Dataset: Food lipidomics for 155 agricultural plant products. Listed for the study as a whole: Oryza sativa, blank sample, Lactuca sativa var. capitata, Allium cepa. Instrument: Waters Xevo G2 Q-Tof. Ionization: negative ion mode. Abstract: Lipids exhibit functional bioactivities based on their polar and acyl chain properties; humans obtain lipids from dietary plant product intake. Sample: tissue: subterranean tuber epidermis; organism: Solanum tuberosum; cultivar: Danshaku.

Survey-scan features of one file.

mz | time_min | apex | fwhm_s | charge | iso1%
672.474 | 6.10 | 4.7e2 | 3 | - | -
425.428 | 6.10 | 4.5e2 | 2 | - | -
694.455 | 6.10 | 4.0e2 | 4 | - | -
219.847 | 6.10 | 2.6e2 | 3 | - | -
320.711 | 6.10 | 2.5e2 | 5 | - | -
800.540 | 6.10 | 1.4e2 | 4 | - | -
669.454 | 6.11 | 4.1e2 | 6 | - | -
1081.764 | 6.11 | 3.6e2 | 3 | - | -
699.486 | 6.12 | 3.2e2 | 6 | - | -
180.844 | 6.12 | 4.9e2 | 3 | - | -
888.656 | 6.12 | 4.7e2 | 4 | 1 | 54
134.898 | 6.12 | 2.2e2 | 5 | - | -
697.481 | 6.12 | 4.0e2 | 8 | - | -
903.682 | 6.12 | 2.2e2 | 7 | - | -
759.645 | 6.12 | 1.9e2 | 4 | - | -
670.446 | 6.13 | 3.2e2 | 3 | - | -
195.807 | 6.13 | 2.1e2 | 4 | - | -
1006.760 | 6.13 | 1.2e2 | 2 | - | -
714.628 | 6.13 | 3.4e2 | 2 | - | -
756.449 | 6.13 | 1.5e2 | 2 | - | -
863.664 | 6.14 | 2.4e2 | 5 | - | -
1004.780 | 6.15 | 4.4e2 | 3 | - | -
597.492 | 6.15 | 4.0e2 | 4 | - | -
615.502 | 6.15 | 3.6e2 | 4 | - | -
320.722 | 6.15 | 3.4e2 | 7 | - | -
901.682 | 6.15 | 2.6e2 | 4 | - | -
144.880 | 6.17 | 5.6e2 | 4 | - | -
176.846 | 6.17 | 5.4e2 | 4 | - | -
874.670 | 6.17 | 4.0e2 | 4 | - | -
1003.743 | 6.17 | 2.6e2 | 3 | - | -
914.698 | 6.17 | 2.2e2 | 2 | - | -
541.473 | 6.17 | 1.4e2 | 3 | - | -
106.040 | 6.18 | 2.2e2 | 3 | - | -
741.642 | 6.18 | 1.3e2 | 3 | - | -
772.658 | 6.19 | 4.7e2 | 7 | 1 | 16
902.678 | 6.19 | 3.0e2 | 4 | - | -
747.643 | 6.19 | 2.6e2 | 4 | - | -
904.707 | 6.19 | 1.6e2 | 5 | - | -
158.968 | 6.19 | 2.8e2 | 2 | - | -
756.663 | 6.19 | 2.2e2 | 3 | - | -
123.060 | 6.19 | 1.3e2 | 7 | - | -
709.646 | 6.20 | 3.5e2 | 5 | - | -
319.226 | 6.20 | 1.9e2 | 7 | - | -
875.682 | 6.20 | 1.5e2 | 2 | - | -
873.687 | 6.21 | 5.6e2 | 4 | - | -
423.425 | 6.21 | 1.1e2 | 3 | - | -
142.882 | 6.22 | 2.4e2 | 7 | - | -
887.670 | 6.22 | 2.4e2 | 4 | - | -
130.039 | 6.23 | 2.4e2 | 4 | - | -
870.645 | 6.24 | 1.8e2 | 3 | - | -
696.475 | 6.24 | 2.8e2 | 4 | - | -
1098.774 | 6.24 | 1.7e2 | 2 | - | -
1097.769 | 6.24 | 1.4e2 | 3 | - | -
1093.766 | 6.25 | 3.1e2 | 2 | - | -
1093.756 | 6.26 | 3.7e2 | 2 | - | -
322.716 | 6.26 | 3.0e2 | 3 | - | -
1114.732 | 6.26 | 2.4e2 | 4 | - | -
1094.780 | 6.26 | 4.3e2 | 2 | - | -
914.701 | 6.26 | 3.9e2 | 3 | - | -
691.438 | 6.26 | 1.5e2 | 3 | - | -
557.489 | 6.27 | 2.6e2 | 2 | - | -
853.655 | 6.27 | 1.7e2 | 8 | - | -
1033.798 | 6.27 | 1.2e2 | 3 | - | -
102.935 | 6.27 | 1.2e2 | 5 | - | -
932.694 | 6.28 | 1.2e2 | 2 | - | -
698.487 | 6.28 | 1.1e2 | 1 | - | -
903.651 | 6.28 | 2.2e2 | 2 | - | -
119.024 | 6.28 | 1.2e2 | 1 | - | -
1055.780 | 6.29 | 4.5e2 | 3 | - | -
219.850 | 6.29 | 2.4e2 | 3 | - | -
1115.726 | 6.29 | 2.1e2 | 3 | - | -
758.456 | 6.29 | 1.2e2 | 4 | - | -
696.467 | 6.29 | 5.4e2 | 5 | - | -
195.810 | 6.29 | 3.8e2 | 2 | - | -
144.883 | 6.29 | 2.6e2 | 2 | - | -
915.686 | 6.29 | 5.0e2 | 8 | - | -
197.810 | 6.30 | 4.2e2 | 8 | - | -
101.934 | 6.30 | 1.1e2 | 5 | - | -
862.697 | 6.30 | 5.5e2 | 4 | - | -
1442.927 | 6.30 | 4.2e2 | 3 | - | -
756.444 | 6.30 | 1.6e2 | 4 | - | -
322.715 | 6.31 | 3.0e2 | 6 | - | -
851.638 | 6.31 | 2.8e2 | 4 | - | -
759.464 | 6.31 | 1.7e2 | 5 | - | -
1292.130 | 6.31 | 1.2e2 | 4 | - | -
853.639 | 6.31 | 1.2e2 | 4 | - | -
735.468 | 6.33 | 1.1e2 | 5 | - | -
453.465 | 6.35 | 3.5e2 | 6 | - | -
1057.791 | 6.35 | 2.9e2 | 7 | - | -
142.039 | 6.35 | 1.5e2 | 8 | - | -
320.716 | 6.35 | 3.9e2 | 6 | - | -
924.685 | 6.35 | 1.8e2 | 3 | - | -
144.878 | 6.36 | 2.5e2 | 7 | - | -
324.715 | 6.36 | 1.9e2 | 3 | - | -
318.720 | 6.36 | 1.1e2 | 6 | - | -
694.443 | 6.37 | 3.9e2 | 2 | - | -
746.643 | 6.37 | 3.6e2 | 4 | 1 | 47
757.679 | 6.37 | 2.3e2 | 3 | - | -
710.665 | 6.37 | 2.1e2 | 4 | - | -
879.653 | 6.37 | 1.8e2 | 5 | - | -
589.493 | 6.37 | 1.8e2 | 3 | - | -
746.326 | 6.38 | 4.7e2 | 6 | - | -
697.480 | 6.38 | 3.2e2 | 4 | - | -
773.668 | 6.38 | 3.1e2 | 5 | 1 | 61
148.051 | 6.38 | 2.2e2 | 4 | - | -
585.704 | 6.39 | 3.6e2 | 5 | - | -
696.463 | 6.39 | 1.8e2 | 3 | - | -
758.464 | 6.39 | 1.4e2 | 5 | - | -
751.341 | 6.39 | 1.3e2 | 4 | - | -
1056.781 | 6.40 | 5.2e2 | 10 | - | -
669.451 | 6.41 | 3.5e2 | 10 | - | -
299.200 | 6.41 | 2.8e2 | 7 | - | -
142.880 | 6.42 | 3.1e2 | 7 | - | -
485.287 | 6.42 | 2.1e2 | 4 | - | -
121.042 | 6.42 | 1.5e2 | 5 | - | -
691.454 | 6.42 | 1.1e2 | 2 | - | -
158.036 | 6.43 | 1.7e2 | 4 | - | -
728.635 | 6.43 | 2.0e2 | 2 | - | -
160.842 | 6.44 | 1.4e2 | 3 | - | -
1445.949 | 6.45 | 2.4e2 | 2 | - | -
694.467 | 6.45 | 3.2e2 | 4 | - | -
670.459 | 6.45 | 2.6e2 | 2 | - | -
693.465 | 6.46 | 3.9e2 | 3 | - | -
874.699 | 6.46 | 3.2e2 | 3 | - | -
137.008 | 6.46 | 1.8e2 | 3 | - | -
182.838 | 6.46 | 2.1e2 | 5 | - | -
1442.915 | 6.46 | 1.7e2 | 2 | - | -
322.719 | 6.46 | 4.3e2 | 2 | - | -
738.663 | 6.47 | 4.2e2 | 5 | 1 | 42
102.933 | 6.47 | 1.2e2 | 3 | - | -
221.842 | 6.47 | 2.3e2 | 3 | - | -
116.931 | 6.47 | 1.3e2 | 2 | - | -
904.652 | 6.48 | 1.1e2 | 2 | - | -
873.680 | 6.48 | 4.1e2 | 2 | - | -
106.041 | 6.48 | 2.7e2 | 1 | - | -
130.045 | 6.48 | 1.4e2 | 2 | - | -
1094.792 | 6.48 | 1.1e2 | 1 | - | -
875.652 | 6.49 | 4.2e2 | 2 | - | -
485.281 | 6.49 | 2.4e2 | 4 | - | -
107.026 | 6.49 | 2.1e2 | 7 | - | -
261.896 | 6.49 | 1.4e2 | 1 | - | -
142.887 | 6.49 | 3.3e2 | 4 | - | -
572.511 | 6.49 | 1.8e2 | 3 | - | -
877.654 | 6.49 | 3.6e2 | 4 | 1 | 59
902.677 | 6.50 | 5.1e2 | 6 | 1 | 80
693.448 | 6.50 | 4.9e2 | 4 | - | -
197.808 | 6.50 | 4.4e2 | 7 | - | -
257.817 | 6.50 | 3.2e2 | 1 | - | -
699.495 | 6.50 | 2.4e2 | 10 | - | -
914.692 | 6.50 | 2.0e2 | 7 | - | -
199.802 | 6.50 | 1.8e2 | 1 | - | -
101.933 | 6.51 | 3.8e2 | 5 | - | -
1031.759 | 6.51 | 2.7e2 | 2 | - | -
162.898 | 6.51 | 1.4e2 | 4 | - | -
670.450 | 6.51 | 1.1e2 | 3 | - | -
571.522 | 6.52 | 4.2e2 | 4 | - | -
854.665 | 6.52 | 3.8e2 | 5 | - | -
746.340 | 6.52 | 3.3e2 | 3 | - | -
1032.787 | 6.52 | 2.7e2 | 4 | - | -
106.042 | 6.53 | 2.7e2 | 3 | - | -
879.662 | 6.53 | 2.4e2 | 3 | - | -
756.451 | 6.53 | 1.8e2 | 3 | - | -
146.877 | 6.54 | 1.8e2 | 5 | - | -
144.880 | 6.55 | 2.9e2 | 4 | - | -
142.880 | 6.55 | 2.0e2 | 3 | - | -
733.427 | 6.55 | 1.3e2 | 4 | - | -
748.327 | 6.56 | 1.3e2 | 4 | - | -
219.843 | 6.56 | 4.1e2 | 3 | - | -
776.366 | 6.56 | 1.2e2 | 3 | - | -
109.037 | 6.57 | 2.1e2 | 3 | - | -
122.033 | 6.57 | 1.6e2 | 1 | - | -
758.458 | 6.57 | 1.3e2 | 5 | - | -
195.814 | 6.59 | 3.3e2 | 6 | - | -
621.469 | 6.59 | 3.0e2 | 2 | - | -
324.720 | 6.59 | 1.7e2 | 2 | - | -
855.679 | 6.59 | 1.6e2 | 3 | - | -
146.966 | 6.59 | 1.4e2 | 4 | - | -
221.841 | 6.59 | 3.5e2 | 1 | - | -
914.713 | 6.59 | 2.3e2 | 2 | - | -
134.898 | 6.59 | 2.3e2 | 4 | - | -
199.804 | 6.59 | 2.6e2 | 2 | - | -
137.030 | 6.59 | 1.7e2 | 2 | - | -
159.978 | 6.61 | 2.7e2 | 3 | - | -
900.693 | 6.61 | 4.6e2 | 4 | - | -
453.455 | 6.61 | 2.4e2 | 2 | - | -
134.037 | 6.61 | 2.2e2 | 4 | - | -
320.730 | 6.61 | 1.3e2 | 3 | - | -
672.467 | 6.62 | 5.1e2 | 2 | 1 | 33
320.717 | 6.62 | 3.2e2 | 4 | - | -
697.476 | 6.62 | 2.4e2 | 2 | - | -
693.445 | 6.62 | 3.4e2 | 3 | 1 | 54
187.946 | 6.62 | 1.9e2 | 3 | - | -
219.842 | 6.64 | 2.0e2 | 3 | - | -
146.967 | 6.64 | 1.8e2 | 3 | - | -
324.708 | 6.64 | 1.8e2 | 3 | - | -
602.518 | 6.64 | 1.7e2 | 3 | - | -
931.697 | 6.64 | 1.1e2 | 4 | - | -
669.443 | 6.65 | 4.7e2 | 1 | - | -
756.448 | 6.66 | 1.7e2 | 5 | - | -
699.506 | 6.66 | 1.4e2 | 2 | - | -
144.023 | 6.66 | 1.1e2 | 1 | - | -
1085.789 | 6.66 | 1.9e2 | 2 | - | -
800.683 | 6.67 | 4.8e2 | 2 | - | -
320.725 | 6.67 | 3.2e2 | 2 | - | -
799.678 | 6.67 | 3.5e2 | 4 | - | -
758.462 | 6.67 | 1.4e2 | 2 | - | -
782.679 | 6.67 | 4.2e2 | 2 | - | -
569.488 | 6.68 | 2.1e2 | 2 | - | -
148.053 | 6.68 | 1.6e2 | 3 | - | -
772.657 | 6.68 | 4.3e2 | 3 | - | -
694.458 | 6.68 | 3.4e2 | 2 | - | -
697.477 | 6.68 | 2.3e2 | 2 | - | -
101.936 | 6.68 | 1.9e2 | 5 | - | -
896.658 | 6.68 | 1.7e2 | 2 | - | -
146.881 | 6.68 | 1.7e2 | 3 | - | -
174.955 | 6.68 | 1.5e2 | 2 | - | -
782.692 | 6.69 | 5.3e2 | 2 | - | -
734.459 | 6.69 | 2.7e2 | 2 | - | -
159.975 | 6.69 | 3.5e2 | 2 | - | -
144.879 | 6.69 | 3.1e2 | 6 | - | -
123.057 | 6.69 | 2.9e2 | 3 | - | -
142.878 | 6.69 | 2.9e2 | 2 | - | -
569.499 | 6.69 | 2.3e2 | 3 | - | -
322.717 | 6.70 | 3.6e2 | 3 | - | -
142.886 | 6.70 | 2.1e2 | 2 | - | -
914.692 | 6.70 | 2.1e2 | 2 | - | -
930.704 | 6.70 | 1.8e2 | 2 | - | -
288.751 | 6.71 | 1.4e2 | 2 | - | -
691.432 | 6.71 | 3.4e2 | 1 | - | -
187.946 | 6.71 | 1.9e2 | 3 | - | -
672.470 | 6.72 | 3.6e2 | 3 | - | -
673.484 | 6.72 | 1.3e2 | 2 | - | -
144.883 | 6.73 | 4.9e2 | 1 | - | -
106.040 | 6.73 | 1.3e2 | 2 | - | -
697.470 | 6.73 | 2.0e2 | 2 | - | -
219.847 | 6.74 | 2.5e2 | 4 | - | -
696.476 | 6.74 | 3.1e2 | 2 | - | -
1467.925 | 6.74 | 2.6e2 | 3 | - | -
245.895 | 6.74 | 1.4e2 | 2 | - | -
889.708 | 6.74 | 2.7e2 | 3 | - | -
199.807 | 6.74 | 2.3e2 | 4 | - | -
144.879 | 6.75 | 5.0e2 | 2 | - | -
299.200 | 6.75 | 3.3e2 | 2 | - | -
123.055 | 6.75 | 2.1e2 | 1 | - | -
320.716 | 6.76 | 4.1e2 | 1 | - | -
195.812 | 6.76 | 3.3e2 | 10 | - | -
142.885 | 6.76 | 3.0e2 | 2 | - | -
696.469 | 6.76 | 2.6e2 | 2 | - | -
110.038 | 6.76 | 2.6e2 | 1 | - | -
758.458 | 6.76 | 2.0e2 | 4 | - | -
1468.914 | 6.77 | 1.8e2 | 2 | - | -
187.939 | 6.77 | 1.8e2 | 4 | - | -
697.476 | 6.77 | 4.2e2 | 1 | - | -
670.458 | 6.77 | 1.6e2 | 4 | - | -
197.807 | 6.78 | 3.7e2 | 1 | - | -
322.713 | 6.78 | 3.6e2 | 2 | - | -
199.806 | 6.78 | 2.3e2 | 2 | - | -
889.723 | 6.79 | 4.7e2 | 2 | - | -
101.932 | 6.79 | 1.4e2 | 2 | - | -
162.894 | 6.79 | 1.2e2 | 3 | - | -
899.691 | 6.79 | 1.1e2 | 2 | - | -
182.840 | 6.80 | 1.4e2 | 2 | - | -
157.930 | 6.80 | 1.1e2 | 2 | - | -
693.455 | 6.80 | 4.6e2 | 2 | 1 | 39
197.810 | 6.80 | 3.1e2 | 1 | - | -
696.459 | 6.80 | 2.2e2 | 2 | - | -
245.895 | 6.80 | 1.5e2 | 2 | - | -
890.736 | 6.80 | 1.4e2 | 2 | - | -
134.038 | 6.81 | 1.7e2 | 5 | - | -
1033.796 | 6.81 | 3.9e2 | 4 | 1 | 66
784.711 | 6.81 | 1.8e2 | 3 | - | -
1449.956 | 6.81 | 1.7e2 | 2 | - | -
930.707 | 6.82 | 4.0e2 | 3 | - | -
927.730 | 6.82 | 1.5e2 | 2 | - | -
905.683 | 6.82 | 5.0e2 | 3 | - | -
754.414 | 6.82 | 3.0e2 | 1 | - | -
255.824 | 6.82 | 4.4e2 | 1 | - | -
673.482 | 6.83 | 2.3e2 | 2 | - | -
699.493 | 6.83 | 2.1e2 | 3 | - | -
485.273 | 6.83 | 1.6e2 | 3 | - | -
219.842 | 6.83 | 2.8e2 | 2 | - | -
888.684 | 6.83 | 1.1e2 | 3 | - | -
904.678 | 6.84 | 3.4e2 | 2 | - | -
887.695 | 6.84 | 2.1e2 | 2 | - | -
889.704 | 6.84 | 1.6e2 | 2 | - | -
257.817 | 6.84 | 1.5e2 | 3 | - | -
904.691 | 6.84 | 4.6e2 | 5 | - | -
320.710 | 6.84 | 3.6e2 | 2 | - | -
916.720 | 6.84 | 2.5e2 | 3 | - | -
146.966 | 6.84 | 2.5e2 | 2 | - | -
801.684 | 6.85 | 3.4e2 | 2 | - | -
1447.934 | 6.85 | 2.4e2 | 2 | - | -
802.704 | 6.85 | 2.0e2 | 2 | - | -
137.036 | 6.85 | 1.3e2 | 2 | - | -
219.846 | 6.86 | 3.8e2 | 3 | - | -
784.697 | 6.86 | 2.8e2 | 3 | 1 | 60
479.476 | 6.86 | 4.5e2 | 2 | - | -
146.962 | 6.86 | 2.4e2 | 3 | - | -
1443.898 | 6.86 | 1.6e2 | 2 | - | -
756.446 | 6.86 | 1.5e2 | 2 | - | -
775.374 | 6.86 | 1.3e2 | 2 | - | -
148.047 | 6.87 | 2.3e2 | 2 | - | -
1062.790 | 6.87 | 2.1e2 | 3 | - | -
1033.779 | 6.87 | 1.9e2 | 1 | - | -
891.694 | 6.87 | 1.5e2 | 3 | - | -
121.041 | 6.87 | 2.4e2 | 2 | - | -
159.979 | 6.87 | 2.0e2 | 3 | - | -
585.489 | 6.87 | 3.9e2 | 2 | - | -
261.893 | 6.87 | 2.6e2 | 2 | - | -
144.886 | 6.87 | 2.5e2 | 2 | - | -
693.447 | 6.88 | 4.2e2 | 5 | - | -
780.429 | 6.88 | 3.2e2 | 2 | - | -
322.717 | 6.89 | 3.9e2 | 4 | - | -
200.858 | 6.89 | 1.4e2 | 3 | - | -
670.441 | 6.89 | 2.8e2 | 2 | - | -
902.712 | 6.89 | 2.0e2 | 3 | - | -
137.036 | 6.90 | 1.9e2 | 1 | - | -
257.821 | 6.90 | 1.7e2 | 3 | - | -
320.719 | 6.91 | 4.0e2 | 2 | - | -
106.039 | 6.91 | 3.2e2 | 1 | - | -
148.054 | 6.91 | 2.0e2 | 2 | - | -
197.811 | 6.92 | 3.6e2 | 3 | - | -
696.460 | 6.92 | 3.3e2 | 2 | - | -
195.808 | 6.92 | 3.0e2 | 2 | - | -
769.433 | 6.92 | 1.3e2 | 3 | - | -
144.886 | 6.92 | 1.9e2 | 2 | - | -
146.966 | 6.93 | 2.6e2 | 2 | - | -
734.468 | 6.93 | 2.1e2 | 2 | - | -
255.825 | 6.94 | 1.5e2 | 3 | - | -
299.195 | 6.95 | 5.6e2 | 2 | - | -
320.713 | 6.95 | 2.7e2 | 5 | - | -
221.843 | 6.95 | 2.5e2 | 2 | - | -
243.895 | 6.95 | 1.2e2 | 3 | - | -
123.056 | 6.95 | 1.8e2 | 2 | - | -
915.718 | 6.96 | 2.8e2 | 2 | - | -
136.051 | 6.96 | 2.0e2 | 2 | - | -
124.049 | 6.96 | 1.4e2 | 2 | - | -
697.482 | 6.96 | 4.4e2 | 2 | - | -
127.050 | 6.96 | 1.4e2 | 1 | - | -
121.042 | 6.96 | 1.4e2 | 2 | - | -
1449.956 | 6.98 | 3.7e2 | 3 | - | -
221.843 | 6.98 | 3.3e2 | 2 | - | -
694.436 | 6.98 | 2.3e2 | 1 | - | -
144.887 | 6.98 | 2.0e2 | 3 | - | -
142.886 | 6.99 | 2.6e2 | 1 | - | -
134.034 | 6.99 | 2.2e2 | 2 | - | -
904.682 | 6.99 | 1.7e2 | 2 | - | -
697.473 | 7.00 | 3.3e2 | 1 | - | -
159.981 | 7.00 | 3.0e2 | 3 | - | -
1450.955 | 7.01 | 2.2e2 | 1 | - | -
146.966 | 7.01 | 1.8e2 | 1 | - | -
669.444 | 7.01 | 5.1e2 | 3 | - | -
693.452 | 7.01 | 4.7e2 | 6 | - | -
263.891 | 7.01 | 1.4e2 | 3 | - | -
107.024 | 7.01 | 1.2e2 | 3 | - | -
696.465 | 7.02 | 2.2e2 | 6 | - | -
134.042 | 7.02 | 1.2e2 | 3 | - | -
157.932 | 7.02 | 1.2e2 | 1 | - | -
121.038 | 7.03 | 1.6e2 | 3 | - | -
1445.935 | 7.03 | 1.4e2 | 3 | - | -
699.511 | 7.04 | 2.0e2 | 2 | - | -
929.736 | 7.04 | 1.7e2 | 3 | - | -
195.811 | 7.04 | 4.9e2 | 4 | - | -
697.471 | 7.04 | 2.7e2 | 2 | - | -
142.882 | 7.04 | 2.1e2 | 3 | - | -
182.833 | 7.04 | 1.4e2 | 2 | - | -
197.809 | 7.04 | 3.2e2 | 2 | - | -
148.049 | 7.04 | 2.8e2 | 1 | - | -
199.800 | 7.04 | 1.8e2 | 2 | - | -
318.719 | 7.04 | 1.2e2 | 3 | - | -
144.881 | 7.05 | 3.4e2 | 7 | - | -
243.899 | 7.05 | 2.8e2 | 1 | - | -
216.888 | 7.05 | 1.6e2 | 1 | - | -
221.847 | 7.05 | 1.3e2 | 4 | - | -
928.735 | 7.05 | 5.2e2 | 4 | - | -
219.849 | 7.05 | 4.0e2 | 5 | - | -
195.815 | 7.06 | 4.3e2 | 2 | - | -
734.445 | 7.06 | 1.6e2 | 2 | - | -
134.894 | 7.06 | 1.4e2 | 1 | - | -
927.724 | 7.07 | 5.4e2 | 2 | - | -
257.822 | 7.07 | 1.8e2 | 3 | - | -
669.454 | 7.08 | 3.4e2 | 4 | - | -
318.714 | 7.08 | 2.0e2 | 3 | - | -
944.716 | 7.08 | 1.8e2 | 2 | - | -
138.017 | 7.08 | 3.2e2 | 2 | - | -
932.716 | 7.09 | 3.3e2 | 2 | - | -
320.724 | 7.10 | 3.4e2 | 3 | - | -
1448.944 | 7.10 | 3.1e2 | 2 | - | -
699.490 | 7.10 | 2.3e2 | 2 | - | -
199.809 | 7.10 | 1.2e2 | 4 | - | -
932.729 | 7.11 | 4.6e2 | 3 | - | -
917.727 | 7.11 | 5.3e2 | 4 | - | -
693.447 | 7.11 | 4.7e2 | 5 | 1 | 56
146.969 | 7.11 | 5.0e2 | 2 | - | -
908.701 | 7.11 | 2.3e2 | 2 | 1 | 56
933.727 | 7.12 | 2.4e2 | 4 | - | -
734.464 | 7.12 | 2.3e2 | 2 | - | -
122.036 | 7.12 | 1.6e2 | 1 | - | -
905.708 | 7.12 | 5.1e2 | 4 | - | -
669.454 | 7.12 | 3.7e2 | 3 | - | -
